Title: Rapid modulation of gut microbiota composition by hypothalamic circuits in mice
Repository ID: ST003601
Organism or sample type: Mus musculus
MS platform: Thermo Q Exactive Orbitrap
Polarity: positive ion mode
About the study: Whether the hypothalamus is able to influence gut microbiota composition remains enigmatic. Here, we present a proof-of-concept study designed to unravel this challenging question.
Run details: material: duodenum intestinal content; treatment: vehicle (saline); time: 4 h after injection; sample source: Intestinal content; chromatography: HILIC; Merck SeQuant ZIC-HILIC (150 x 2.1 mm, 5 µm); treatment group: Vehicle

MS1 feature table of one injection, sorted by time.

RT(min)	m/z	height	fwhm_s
5.73	252.159	6.7e4	20
5.73	842.624	6.5e4	16
5.73	139.123	3.8e4	16
5.73	155.081	3.3e4	75
5.78	288.217	1.5e6	16
5.78	60.045	4.3e5	46
5.78	206.048	3.3e5	26
5.78	492.186	3.0e5	13
5.78	103.131	1.7e5	13
5.78	533.379	9.2e4	23
5.78	523.338	5.4e4	13
5.78	478.315	4.8e4	20
5.78	95.063	4.7e4	52
5.78	303.071	3.8e4	20
5.78	181.133	3.3e4	75
5.84	480.277	1.1e6	36
5.84	498.288	8.5e5	36
5.84	114.128	5.6e5	13
5.84	190.097	5.1e5	13
5.84	456.332	4.9e5	13
5.84	430.316	3.0e5	26
5.84	119.138	2.6e5	10
5.84	536.325	2.5e5	36
5.84	410.104	2.1e5	16
5.84	264.159	2.1e5	16
5.84	462.266	1.2e5	42
5.84	228.159	9.3e4	20
5.84	133.330	8.2e4	36
5.84	130.123	7.6e4	13
5.84	126.021	3.9e4	33
5.89	156.138	4.2e5	13
5.89	174.149	4.2e5	13
5.89	114.111	2.0e5	10
5.89	190.050	1.9e5	13
5.89	593.333	1.4e5	13
5.89	771.380	8.4e4	16
5.89	92.003	6.6e4	29
5.94	116.107	8.8e5	13
5.94	231.170	7.3e4	16
6.00	89.115	8.3e5	10
6.00	519.310	3.7e5	20
6.00	654.382	9.2e4	16
6.00	71.086	7.9e4	10
6.00	124.087	7.2e4	16
6.00	112.112	5.8e4	23
6.00	316.223	4.9e4	16
6.00	188.164	4.3e4	23
6.00	210.055	4.2e4	42
6.05	102.091	7.8e5	43
6.05	548.336	7.4e5	16
6.05	159.157	2.3e5	10
6.05	125.107	5.3e4	20
6.05	95.057	4.8e4	52
6.05	140.143	3.5e4	13
6.11	328.321	9.1e5	16
6.11	506.278	8.6e5	10
6.11	496.272	6.9e5	16
6.11	358.258	2.3e5	16
6.11	408.311	1.9e5	13
6.11	478.262	1.4e5	16
6.11	132.826	1.3e5	16
6.11	286.201	1.0e5	13
6.11	517.282	7.1e4	13
6.11	531.637	4.9e4	13
6.11	133.076	3.9e4	13
6.11	226.118	3.3e4	75
6.16	205.082	1.8e5	16
6.16	83.041	1.7e5	23
6.22	60.045	7.1e5	36
6.22	282.279	6.5e5	13
6.22	157.141	4.4e5	16
6.22	529.294	2.9e5	10
6.22	180.102	1.5e5	16
6.22	330.238	9.9e4	10
6.22	471.354	7.9e4	13
6.22	217.133	7.6e4	13
6.22	547.304	5.7e4	16
6.22	258.145	4.0e4	13
6.27	144.138	8.9e5	16
6.27	298.274	5.3e5	16
6.27	200.164	4.3e5	13
6.27	142.123	3.8e5	23
6.27	761.302	3.0e5	10
6.27	574.313	1.2e5	13
6.27	195.123	1.1e5	20
6.27	550.351	1.0e5	23
6.27	145.108	7.8e4	13
6.27	280.263	7.2e4	20
6.27	213.123	7.0e4	23
6.27	106.053	6.0e4	52
6.27	147.133	5.6e4	20
6.27	188.128	4.6e4	39
6.27	122.027	4.3e4	79
6.27	233.128	3.6e4	16
6.27	110.522	3.4e4	52
6.33	151.061	1.4e6	39
6.33	118.086	7.4e5	66
6.33	286.274	4.7e5	13
6.33	72.081	3.4e5	46
6.33	149.149	2.6e5	20
6.33	263.142	2.2e5	10
6.33	131.162	1.3e5	16
6.33	130.109	1.3e5	20
6.33	83.080	1.2e5	23
6.33	124.076	1.1e5	16
6.33	172.133	1.1e5	16
6.33	248.131	1.0e5	13
6.33	149.107	8.5e4	26
6.33	593.333	7.3e4	16
6.33	454.316	6.1e4	23
6.33	377.324	4.9e4	39
6.33	350.207	4.5e4	13
6.33	123.085	3.9e4	29
6.33	126.091	3.5e4	23
6.33	143.118	3.4e4	36
6.38	166.072	7.3e5	13
6.38	428.300	7.2e5	13
6.38	230.175	5.3e5	13
6.38	74.060	4.6e5	26
6.38	302.214	4.6e5	10
6.38	272.258	4.3e5	10
6.38	274.201	3.8e5	26
6.38	67.042	3.0e5	92
6.38	142.086	2.3e5	16
6.38	288.289	1.4e5	20
6.38	412.305	1.0e5	13
6.38	246.160	1.0e5	13
6.38	136.100	9.1e4	13
6.38	181.133	8.9e4	13
6.38	61.029	8.2e4	39
6.38	356.243	7.9e4	16
6.38	70.065	7.2e4	16
6.38	84.044	7.0e4	20
6.38	416.300	5.6e4	20
6.38	122.060	3.8e4	36
6.38	92.002	3.8e4	23
6.38	136.076	3.4e4	29
6.38	199.180	3.3e4	26
6.43	164.074	9.9e5	16
6.43	218.113	8.0e5	13
6.43	402.284	5.5e5	10
6.43	774.542	4.3e5	13
6.43	184.064	3.4e5	16
6.43	398.290	3.3e5	13
6.43	201.087	2.7e5	13
6.43	384.274	2.0e5	16
6.43	804.589	1.6e5	13
6.43	126.021	5.0e4	26
6.43	208.133	4.7e4	13
6.43	342.238	4.1e4	16
6.43	111.020	4.0e4	33
6.43	155.118	3.8e4	29
6.49	752.558	1.6e6	16
6.49	470.384	5.7e5	10
6.49	224.095	4.9e5	13
6.49	300.199	4.9e5	10
6.49	316.211	4.7e5	10
6.49	468.368	3.5e5	10
6.49	780.588	3.4e5	20
6.49	201.123	1.7e5	13
6.49	412.269	1.1e5	20
6.49	438.320	7.5e4	16
6.49	806.604	6.3e4	16
6.49	284.294	4.3e4	30
6.49	156.102	4.0e4	26
6.54	724.527	1.5e6	13
6.54	358.269	1.2e6	13
6.54	444.368	9.2e5	10
6.54	83.058	9.1e5	52
6.54	440.337	8.7e5	13
6.54	442.352	8.4e5	16
6.54	790.537	4.5e5	13
6.54	788.522	1.2e5	16
6.54	359.192	1.0e5	13
6.54	516.259	6.6e4	13
6.54	185.165	5.5e4	13
6.54	547.340	5.3e4	13
6.60	766.537	1.7e6	13
6.60	764.522	1.6e6	10
6.60	416.337	7.8e5	13
6.60	414.321	1.4e5	17
6.60	782.567	1.2e5	20
6.60	430.352	5.1e4	10
6.60	398.254	3.8e4	17
6.60	85.393	3.7e4	23
6.65	60.045	9.6e5	43
6.65	754.570	4.2e5	17
6.65	754.536	1.5e5	13
6.65	316.223	1.0e5	20
6.71	151.061	9.1e5	20
6.71	144.982	8.2e5	29
6.71	700.527	3.9e5	13
6.71	160.133	3.5e5	17
6.71	728.558	2.4e5	13
6.71	142.122	2.1e5	23
6.71	796.583	1.6e5	17
6.71	782.603	1.4e5	20
6.71	386.289	1.4e5	23
6.71	702.540	9.2e4	13
6.71	876.558	3.3e4	20
